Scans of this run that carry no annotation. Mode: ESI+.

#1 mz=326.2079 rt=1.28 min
70.0670; 22 | 86.0954; 5 | 116.0716; 25 | 120.0802; 5 | 181.0981; 6 | 183.1488; 6 | 209.0928; 4 | 213.1249; 100 | 214.1279; 13 | 264.1259; 8

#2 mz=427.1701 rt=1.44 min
164.1084; 11 | 230.1390; 18 | 248.0980; 12 | 296.0724; 14 | 314.0864; 37 | 337.1379; 18 | 341.1529; 18 | 389.1689; 18 | 409.1545; 13 | 427.1690; 100

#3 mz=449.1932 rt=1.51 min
181.0493; 4 | 213.1076; 5 | 230.1405; 6 | 236.0965; 6 | 243.1303; 6 | 287.0983; 7 | 411.1638; 5 | 431.1823; 8 | 447.1772; 60 | 449.1931; 100

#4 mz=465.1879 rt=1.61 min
188.0904; 4 | 225.0998; 4 | 247.1326; 4 | 265.1423; 11 | 285.1230; 13 | 303.1336; 6 | 446.1583; 8 | 447.1798; 14 | 462.1780; 4 | 465.1861; 100

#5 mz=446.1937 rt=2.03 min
247.1271; 11 | 256.1156; 9 | 264.1139; 11 | 269.1414; 9 | 283.1049; 10 | 354.1457; 11 | 356.1609; 45 | 357.1605; 13 | 431.1790; 39 | 446.1929; 100

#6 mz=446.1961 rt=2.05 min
221.1304; 26 | 256.1181; 18 | 269.1523; 17 | 329.1442; 15 | 354.1497; 37 | 356.1623; 61 | 357.1593; 17 | 431.1837; 36 | 444.1816; 26 | 446.1928; 100

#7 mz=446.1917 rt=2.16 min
188.0699; 13 | 269.1527; 12 | 354.1492; 44 | 355.1465; 13 | 356.1631; 88 | 357.1572; 18 | 429.1766; 13 | 431.1774; 38 | 444.1744; 24 | 446.1941; 100

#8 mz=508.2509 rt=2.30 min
216.1239; 26 | 254.0825; 24 | 311.1010; 20 | 327.1534; 23 | 329.1144; 56 | 331.1302; 68 | 347.1252; 100 | 348.1276; 16 | 424.2069; 43 | 454.2175; 21

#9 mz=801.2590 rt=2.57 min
398.0885; 15 | 455.1107; 10 | 542.1357; 9 | 629.1774; 22 | 773.2581; 9 | 774.2576; 9 | 783.2570; 17 | 784.2444; 9 | 799.2623; 12 | 801.2587; 100

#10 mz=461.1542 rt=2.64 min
195.0918; 29 | 207.0936; 8 | 251.1380; 8 | 285.1222; 100 | 286.1232; 12 | 297.1433; 40 | 303.1340; 69 | 314.0823; 10 | 447.1750; 18 | 461.1540; 32

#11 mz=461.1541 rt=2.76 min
231.1145; 6 | 285.1228; 20 | 296.0787; 13 | 303.1362; 12 | 314.0818; 24 | 371.1110; 8 | 443.1477; 15 | 447.1817; 7 | 459.2704; 10 | 461.1528; 100

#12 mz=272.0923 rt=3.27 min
123.0456; 7 | 131.0497; 12 | 180.0782; 9 | 181.0663; 54 | 183.0681; 27 | 196.0782; 21 | 198.0917; 100 | 199.0956; 17 | 226.0882; 26 | 244.0956; 33

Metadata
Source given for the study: food fermentation metagenome
Mass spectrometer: maXis
Preparation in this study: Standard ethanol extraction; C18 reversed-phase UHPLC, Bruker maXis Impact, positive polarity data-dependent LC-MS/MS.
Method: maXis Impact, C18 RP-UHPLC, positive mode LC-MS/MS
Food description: Organic Traditional Red Miso - Miso Master Organic - miso paste (very brown)
Dose: 10 uL injection
Extract: ethanol
Material: Miso_fermented_soybean_paste
Dataset: GFOP - Food - Plate4 fermented
